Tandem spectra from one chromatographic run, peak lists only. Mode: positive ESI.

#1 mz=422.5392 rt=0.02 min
strong (>30%): 149.0119 131.0013
medium (5-30%): 413.9722 393.9700 289.9455 167.0244 112.9916

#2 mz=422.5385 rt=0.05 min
strong (>30%): 149.0119 131.0004
medium (5-30%): 415.9728 290.9244 269.9398 167.0205 98.9726

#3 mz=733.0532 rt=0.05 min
strong (>30%): 644.0082 622.0273
medium (5-30%): 645.0144 623.0302 602.0220 377.0177 149.0107 131.0017 115.0372

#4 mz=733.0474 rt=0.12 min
strong (>30%): 644.0116 622.0296 131.0003
medium (5-30%): 645.0140 623.0397 602.0303 377.0159 167.0204 149.0116 115.0345

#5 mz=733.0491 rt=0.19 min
strong (>30%): 644.0091 622.0308
medium (5-30%): 645.0081 623.0359 602.0267 386.0203 377.0166 167.0220 149.0117 131.0016 115.0368

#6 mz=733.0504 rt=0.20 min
strong (>30%): 644.0099 622.0317 131.0001
medium (5-30%): 645.0089 623.0308 602.0201 377.0150 167.0225 149.0109 115.0364

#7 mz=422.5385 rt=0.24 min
strong (>30%): 217.0963 173.1080 131.0006
medium (5-30%): 320.1799 285.1170 243.1120 243.0158 219.1089 218.1000 203.1152 199.0879 175.1093 171.0919 149.0109 121.0784 112.9905

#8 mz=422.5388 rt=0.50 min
strong (>30%): 149.0112 131.0012
medium (5-30%): 415.9716 413.9744 393.9674 351.9617 331.9550 277.1534 247.9295 244.1446 185.1066 173.1049 167.0209 161.1061 121.0766 112.9901 100.9926 98.9740
weak (<5%): 420.2144 373.9681 287.9482 269.9335 174.1089 132.0051

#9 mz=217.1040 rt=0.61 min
strong (>30%): 217.1039
medium (5-30%): 199.0811 185.1052 173.1056 171.0902 159.0898 158.0614 157.0749 156.0727 146.0603 144.0814 144.0659 142.0651 130.9995 130.0650 118.0639 117.0567

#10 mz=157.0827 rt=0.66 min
strong (>30%): 131.0009 112.9898 112.0284 93.0198 84.0145 82.9802
medium (5-30%): 149.0112 130.0620 121.0332 103.0223 100.9904 99.0199 98.9752 90.0154 81.0084 75.0102 66.0034 56.9662
weak (<5%): 106.0298 97.0213 86.9753 57.0005

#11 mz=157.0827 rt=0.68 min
strong (>30%): 130.9998 112.9898 112.0276 93.0201 84.0147 82.9792 75.0101
medium (5-30%): 149.0112 130.0654 118.9996 113.9948 103.0205 99.0191 98.9751 90.0155 86.9742 85.0148 81.0096 66.0050 57.0006 56.9667

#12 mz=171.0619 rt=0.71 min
strong (>30%): 145.0755
medium (5-30%): 169.0759 156.0680 155.0594 146.0778 144.0700 130.0625 118.0638 117.0557 111.0310
weak (<5%): 158.0867 157.0712 154.0638 128.0461 91.0556

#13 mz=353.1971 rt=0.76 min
strong (>30%): 217.1321
medium (5-30%): 223.0476 218.1350 215.1170 149.0103 131.0008 119.0720 99.0673
weak (<5%): 351.1814 224.0519 216.1221 191.0214 189.0998 186.0891 184.9861 177.1025 173.1069 168.9757 166.9770 161.1061 160.0956 159.0912 145.0747 144.0748 132.0801 130.0658 120.0783 118.0647 106.0282 98.0602

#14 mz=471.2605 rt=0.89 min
strong (>30%): 243.1482
medium (5-30%): 471.2572 379.2129 335.1954 244.1502 149.0107 131.0009 107.0477
weak (<5%): 380.2207 377.0180 348.1684 336.1934 333.1852 318.9959 245.1548 243.1085 212.1054 173.1069 121.0730

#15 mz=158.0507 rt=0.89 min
strong (>30%): 131.0006 112.9908 112.0266 93.0195 84.0151
medium (5-30%): 149.0109 130.0640 121.0325 116.9856 103.0202 100.9911 99.0194 90.0158 82.9794 75.0106 66.0041 56.9675
weak (<5%): 145.0756 117.0563 106.0285 98.9736 86.9727 71.9510 57.0010

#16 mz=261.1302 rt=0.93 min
strong (>30%): 261.1299
medium (5-30%): 149.0108 131.0004
weak (<5%): 205.0952 205.0383 187.0889 187.0278 186.9830 184.9894 171.0897 167.0208 166.9752 161.1079 159.0895 151.0123 133.0755 132.0802 132.0055 130.0638 118.0643 116.9850 112.9898 108.0460 98.9735 86.9758 82.9795

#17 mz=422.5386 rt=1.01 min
strong (>30%): 173.1075 149.0107 131.0007
medium (5-30%): 415.9751 413.9792 393.9680 331.9529 311.9485 203.1194 167.0236 132.0053 112.9890 100.9902 98.9740
weak (<5%): 395.9648 373.9688 353.9575 351.9506 289.9380 287.9494 274.9298 161.1079 125.9893

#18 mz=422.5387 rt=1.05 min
strong (>30%): 305.0815 149.0108 131.0012
medium (5-30%): 415.9715 393.9729 351.0865 333.0732 323.0930 306.0830 287.0697 279.0666 216.0543 198.0464 180.0327 173.1072 173.0780 167.0233 112.9898 98.9755
weak (<5%): 272.1121 203.1212 171.0898 161.1065 100.9905 86.9745 82.9824

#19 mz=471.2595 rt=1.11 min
strong (>30%): 243.1490
medium (5-30%): 379.2166 336.1963 335.1943 244.1515 212.1064 167.0223 149.0113 131.0000 107.0484
weak (<5%): 471.2599 380.2169 377.0155 225.1384 189.1389 173.1080 112.9899 98.9722

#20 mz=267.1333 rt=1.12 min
strong (>30%): 177.0058 149.0112 131.0006 106.0282
medium (5-30%): 209.0913 195.0173 191.0809 167.0225 149.0701 137.0706 112.9903 107.0338 98.9737 78.0347
weak (<5%): 150.0733 132.0783 132.0038 124.0363 108.0435 100.9906 80.0509

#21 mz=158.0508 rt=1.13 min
strong (>30%): 131.0002 112.9901 112.0275 93.0205 84.0154 82.9792 75.0102
medium (5-30%): 149.0120 144.0764 130.0643 121.0350 106.0290 103.0220 100.9902 99.0197 98.9729 90.0143 86.0105 81.0098 71.9519 66.0043 57.0013 56.9659
weak (<5%): 86.9739

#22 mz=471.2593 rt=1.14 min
strong (>30%): 243.1481 149.0111 131.0003
medium (5-30%): 471.2650 379.2114 377.0151 335.1982 244.1509 223.0442 212.1035 161.1030 132.0006
weak (<5%): 457.9873 367.0187 173.1039 151.0066

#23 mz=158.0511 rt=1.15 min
strong (>30%): 131.0010 112.9907 112.0270 93.0196 84.0148 75.0100
medium (5-30%): 149.0111 144.0683 130.0637 117.0561 116.9811 103.0223 100.9910 99.0204 98.9745 97.0218 90.0141 82.9811 66.0042 56.9672
weak (<5%): 104.9853 94.0174 86.9729 57.0022

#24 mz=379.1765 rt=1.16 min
strong (>30%): 243.1121 198.0902
medium (5-30%): 377.1893 199.0921 197.1060 180.0794 173.0995 170.0945 161.1049 159.0944 156.0793 137.0709 106.0283

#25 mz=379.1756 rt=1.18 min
strong (>30%): 243.1117 198.0906
medium (5-30%): 225.1042 215.1171 199.0931 186.0929 185.0783 180.0796 173.1071 170.0975 169.0728 161.1054 159.0898 137.0708 131.0019 124.0375 106.0286

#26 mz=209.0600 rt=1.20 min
strong (>30%): 148.0750 135.0230 123.0224 106.0278
medium (5-30%): 161.0379 149.0776 149.0371 133.0071 117.0117 115.0373 107.0312 105.0120 78.0335
weak (<5%): 173.0407 164.9833 147.0219 143.0216 137.0379 135.0690 134.0567 131.0316 131.0018 130.0648 119.0273 114.9911 113.0166 106.0647 99.0025 87.0025

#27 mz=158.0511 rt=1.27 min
strong (>30%): 131.0011 112.0269 93.0200 84.0144
medium (5-30%): 149.0120 144.0719 130.0630 121.0323 112.9909 103.0242 99.0195 98.9727 97.0219 90.0137 86.9731 82.9803 80.0493 75.0099 66.0037 56.9667
weak (<5%): 143.0715 119.0010 117.0574 114.0227 100.9911 83.9860 81.0088

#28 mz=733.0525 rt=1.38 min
strong (>30%): 644.0103
medium (5-30%): 645.0074 622.0287 377.0173 131.0009 115.0360
weak (<5%): 641.0088 623.0284 602.0186 167.0223 149.0112

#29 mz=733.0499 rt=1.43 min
strong (>30%): 644.0093
medium (5-30%): 645.0127 622.0306 377.0152 149.0115 131.0010 115.0359
weak (<5%): 640.9982 623.0259 602.0114 100.9913

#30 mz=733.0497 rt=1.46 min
strong (>30%): 644.0090
medium (5-30%): 645.0094 622.0274 377.0158 149.0110 131.0009 115.0365
weak (<5%): 641.0083 623.0348 602.0173 167.0223 132.0018

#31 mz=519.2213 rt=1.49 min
strong (>30%): 271.1044
medium (5-30%): 272.1085
weak (<5%): 359.1837 273.1078 238.1335 173.1068 161.1064

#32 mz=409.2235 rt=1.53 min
strong (>30%): 304.1440 261.1228 198.1153
medium (5-30%): 409.2213 349.2046 318.1580 305.1437 262.1242 197.1056 161.1051 106.0280 58.0670
weak (<5%): 287.1336 278.1280 277.1461 275.1169 217.0913 199.1145 199.0872

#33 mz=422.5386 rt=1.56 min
strong (>30%): 149.0115 131.0002
medium (5-30%): 415.9709 413.9778 393.9677 373.9659 331.9542 291.9397 289.9403 173.1092 167.0219 116.9860 112.9900 100.9907 98.9750
weak (<5%): 353.9543 351.9584 329.9595 269.9342 132.0024

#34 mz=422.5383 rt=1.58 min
strong (>30%): 149.0110 131.0010
medium (5-30%): 413.9744 393.9697 351.9651 289.9439 173.1068 167.0210 112.9896 98.9747 58.9611
weak (<5%): 416.9715 373.9613 333.9474 331.9512 247.9326 245.9350 119.0038 56.9663

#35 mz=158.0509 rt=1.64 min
strong (>30%): 131.0008 112.9902 112.0281 93.0199 84.0148 82.9805 75.0101
medium (5-30%): 149.0115 130.0656 103.0216 100.9924 99.0193 98.9755 97.0241 90.0137 66.0050 57.0016 56.9683
weak (<5%): 118.0608 117.0578 95.0165 94.0218 71.9559

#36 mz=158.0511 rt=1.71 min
strong (>30%): 131.0011 112.9903 112.0269 93.0200 84.0140 75.0098
medium (5-30%): 149.0120 130.0656 121.0333 106.0271 103.0229 100.9909 99.0193 97.0220 94.0198 90.0148 86.9729 82.9800 66.0048 57.0007 56.9671
weak (<5%): 144.0808 116.9848 113.0332 102.0239 81.0111

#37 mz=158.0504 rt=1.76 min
strong (>30%): 131.0021 112.9900 112.0271 93.0198 84.0151 75.0094
medium (5-30%): 149.0117 121.0334 116.9852 103.0218 100.9914 99.0202 98.9744 95.0165 90.0145 82.9799 66.0044 57.0000 56.9677
weak (<5%): 130.0623 106.0257

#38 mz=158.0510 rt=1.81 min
strong (>30%): 131.0014 112.9915 112.0278 93.0199 84.0145 82.9793 75.0098
medium (5-30%): 149.0125 130.0617 106.0272 103.0226 100.9902 99.0191 98.9753 94.0160 90.0148 86.9782 66.0042 56.9670
weak (<5%): 145.0766 121.0328 118.9993 95.0178 71.9597

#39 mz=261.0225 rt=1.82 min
strong (>30%): 149.0116 131.0001
medium (5-30%): 167.0208 166.9774
weak (<5%): 186.9872 184.9873 132.0057 116.9873 98.9727

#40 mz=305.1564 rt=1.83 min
strong (>30%): 305.1570
medium (5-30%): 209.0613 135.0250 131.0012

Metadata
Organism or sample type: Mus musculus
MS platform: maXis
Preparation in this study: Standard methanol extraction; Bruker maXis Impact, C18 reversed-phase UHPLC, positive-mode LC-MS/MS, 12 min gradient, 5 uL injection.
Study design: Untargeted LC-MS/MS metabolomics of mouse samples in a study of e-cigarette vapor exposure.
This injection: method: C18 reversed-phase UHPLC, positive mode, maXis Impact; extract: methanol
Study: SEED - - E-cig
